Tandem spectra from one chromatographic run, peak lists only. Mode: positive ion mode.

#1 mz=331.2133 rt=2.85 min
m=154.9408;h=160 / m=329.1948;h=1000

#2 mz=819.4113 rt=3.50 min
m=102.0583;h=170 / m=110.0749;h=356 / m=120.0819;h=1000 / m=129.1048;h=893 / m=159.0916;h=318 / m=187.1432;h=255 / m=201.1234;h=169 / m=229.0833;h=177 / m=231.1137;h=217 / m=240.1382;h=172 / m=241.1327;h=210 / m=263.1076;h=332 / m=272.1261;h=210 / m=298.1632;h=210

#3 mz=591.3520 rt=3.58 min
m=91.0550;h=27 / m=105.0708;h=35 / m=117.0718;h=46 / m=155.0878;h=34 / m=191.0900;h=47 / m=205.1045;h=33 / m=218.1119;h=34 / m=233.1347;h=262 / m=234.1358;h=42 / m=278.1930;h=1000 / m=279.1962;h=280

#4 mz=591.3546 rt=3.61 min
m=105.0705;h=102 / m=117.0750;h=121 / m=218.1164;h=34 / m=233.1338;h=238 / m=234.1359;h=78 / m=278.1910;h=1000 / m=279.1995;h=127

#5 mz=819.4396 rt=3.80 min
m=110.0751;h=298 / m=120.0826;h=1000 / m=129.1054;h=959 / m=136.0813;h=333 / m=185.1640;h=206 / m=187.1445;h=281 / m=201.1260;h=166 / m=226.1242;h=213 / m=229.0802;h=381 / m=231.1179;h=185 / m=240.1368;h=235 / m=298.1599;h=190 / m=300.1277;h=285 / m=396.2200;h=178

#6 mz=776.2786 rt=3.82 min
m=102.0576;h=186 / m=110.0747;h=276 / m=120.0829;h=615 / m=129.1038;h=1000 / m=132.0795;h=186 / m=136.0768;h=265 / m=159.0937;h=456 / m=181.0962;h=183 / m=214.1177;h=174 / m=229.0916;h=171 / m=243.1389;h=164 / m=282.1729;h=186 / m=300.1261;h=206 / m=369.1345;h=186

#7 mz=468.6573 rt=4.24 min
m=268.2706;h=186 / m=319.3049;h=611 / m=319.8080;h=195 / m=320.3094;h=35 / m=328.3175;h=1000 / m=328.8169;h=434 / m=329.3221;h=135 / m=330.3174;h=26 / m=330.8311;h=37 / m=339.8367;h=21 / m=356.3044;h=20 / m=374.3270;h=39 / m=388.3627;h=26

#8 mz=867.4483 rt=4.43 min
m=103.0567;h=153 / m=110.0728;h=397 / m=120.0819;h=1000 / m=121.0850;h=156 / m=129.1051;h=493 / m=136.0772;h=205 / m=159.0934;h=276 / m=171.1145;h=168 / m=187.1453;h=139 / m=197.1345;h=178 / m=217.0947;h=162 / m=282.1465;h=233 / m=383.1705;h=143 / m=754.4233;h=167

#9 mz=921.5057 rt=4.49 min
m=110.0725;h=436 / m=114.0533;h=254 / m=120.0829;h=824 / m=129.1050;h=1000 / m=159.0923;h=327 / m=199.1095;h=302 / m=215.1368;h=267 / m=229.0832;h=297 / m=245.0781;h=348 / m=263.1005;h=333 / m=300.1223;h=491 / m=677.9821;h=262 / m=730.3681;h=254 / m=789.9835;h=428

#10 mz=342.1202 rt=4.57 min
m=212.1095;h=116 / m=268.0981;h=1000 / m=269.1011;h=152 / m=286.1123;h=43 / m=305.0828;h=47 / m=311.1058;h=35 / m=313.1291;h=62 / m=314.0863;h=142 / m=316.0804;h=65 / m=319.0988;h=98 / m=328.1048;h=197 / m=329.1060;h=36 / m=333.1131;h=93 / m=334.0905;h=88

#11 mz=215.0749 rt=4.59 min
m=135.9694;h=119 / m=184.1124;h=569 / m=185.1132;h=102 / m=196.1289;h=75 / m=212.1067;h=1000 / m=213.1089;h=105

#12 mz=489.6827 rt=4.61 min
m=268.0990;h=95 / m=305.0864;h=31 / m=314.0893;h=82 / m=319.0993;h=129 / m=328.1041;h=185 / m=329.1068;h=24 / m=333.1144;h=677 / m=334.1145;h=68 / m=342.1204;h=1000 / m=343.1208;h=81 / m=344.1182;h=26 / m=489.6786;h=138

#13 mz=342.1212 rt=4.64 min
m=212.1068;h=131 / m=268.0978;h=1000 / m=269.1001;h=172 / m=286.1052;h=97 / m=298.0793;h=82 / m=305.0889;h=83 / m=314.0895;h=321 / m=316.0858;h=132 / m=319.0934;h=136 / m=320.0989;h=59 / m=328.1042;h=393 / m=333.1108;h=201 / m=334.0887;h=93 / m=342.1179;h=418

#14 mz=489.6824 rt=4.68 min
m=268.0994;h=98 / m=269.1151;h=35 / m=305.0864;h=74 / m=314.0895;h=76 / m=319.0999;h=124 / m=328.1048;h=198 / m=333.1140;h=488 / m=334.1120;h=60 / m=337.1235;h=37 / m=342.1203;h=1000 / m=343.1214;h=221 / m=344.1115;h=60 / m=388.1208;h=38 / m=489.6790;h=183

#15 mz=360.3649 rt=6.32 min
m=91.0565;h=203 / m=268.0997;h=31 / m=268.3036;h=713 / m=269.3044;h=133 / m=270.3187;h=25 / m=360.3638;h=1000

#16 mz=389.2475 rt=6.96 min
m=184.0595;h=48 / m=387.2365;h=185 / m=389.2515;h=1000

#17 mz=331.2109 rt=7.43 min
m=91.0538;h=127 / m=240.2731;h=309 / m=241.2838;h=61 / m=262.1434;h=42 / m=329.1879;h=89 / m=331.2084;h=1000

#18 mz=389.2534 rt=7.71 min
m=331.2162;h=25 / m=341.2105;h=23 / m=387.2264;h=123 / m=389.2480;h=1000

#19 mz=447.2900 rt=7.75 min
m=154.0767;h=27 / m=156.9981;h=19 / m=184.8908;h=29 / m=273.1934;h=19 / m=345.2056;h=19 / m=384.3294;h=21 / m=445.2546;h=74 / m=447.2914;h=1000

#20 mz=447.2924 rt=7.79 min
m=273.1700;h=24 / m=371.2292;h=22 / m=384.3348;h=39 / m=445.2576;h=58 / m=445.7314;h=25 / m=447.2899;h=1000

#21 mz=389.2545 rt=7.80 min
m=289.1209;h=25 / m=387.2208;h=116 / m=389.2490;h=1000

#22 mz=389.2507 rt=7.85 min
m=341.1823;h=23 / m=387.2330;h=125 / m=389.2469;h=1000

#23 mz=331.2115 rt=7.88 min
m=91.0561;h=142 / m=157.0864;h=32 / m=240.2725;h=339 / m=241.2763;h=79 / m=261.1316;h=31 / m=329.1981;h=159 / m=331.2078;h=1000

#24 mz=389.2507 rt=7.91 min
m=236.2435;h=18 / m=264.2877;h=12 / m=387.2301;h=118 / m=389.2482;h=1000

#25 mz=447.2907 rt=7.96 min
m=273.1630;h=16 / m=345.1809;h=24 / m=377.2202;h=15 / m=399.2305;h=10 / m=444.2869;h=13 / m=445.2663;h=53 / m=447.2909;h=1000

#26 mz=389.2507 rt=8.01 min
m=149.0272;h=38 / m=287.1517;h=14 / m=317.1589;h=11 / m=341.1842;h=19 / m=387.2335;h=85 / m=389.2488;h=1000

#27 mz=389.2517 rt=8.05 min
m=149.0294;h=24 / m=239.1234;h=19 / m=287.1418;h=19 / m=387.2305;h=138 / m=389.2493;h=1000

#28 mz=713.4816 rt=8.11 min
m=359.2192;h=11 / m=371.2357;h=12 / m=389.2575;h=12 / m=417.2434;h=27 / m=447.2942;h=21 / m=475.2869;h=13 / m=505.3293;h=24 / m=533.3192;h=12 / m=563.3804;h=11 / m=591.3706;h=11 / m=680.4703;h=18 / m=710.4656;h=13 / m=711.4491;h=26 / m=713.4788;h=1000

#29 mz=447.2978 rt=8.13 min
m=273.1727;h=18 / m=275.1178;h=16 / m=345.2030;h=28 / m=357.2267;h=16 / m=399.2391;h=16 / m=401.2482;h=8 / m=445.2673;h=92 / m=447.2921;h=1000

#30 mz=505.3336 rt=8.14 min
m=331.2157;h=8 / m=403.2196;h=21 / m=404.2370;h=7 / m=429.2912;h=9 / m=431.2475;h=14 / m=435.2245;h=7 / m=457.2882;h=15 / m=458.2695;h=9 / m=501.2671;h=14 / m=502.8653;h=6 / m=503.2966;h=132 / m=505.3331;h=1000

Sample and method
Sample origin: Mus musculus
Mass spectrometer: micrOTOF-Q II
Preparation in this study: Heart tissue extracted into aqueous and organic phases; analysed by LC-MS on a micrOTOF-Q II.
Run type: standard
Strain: C3H/HeJ
Project: Determinants of Chagas disease progression
Repository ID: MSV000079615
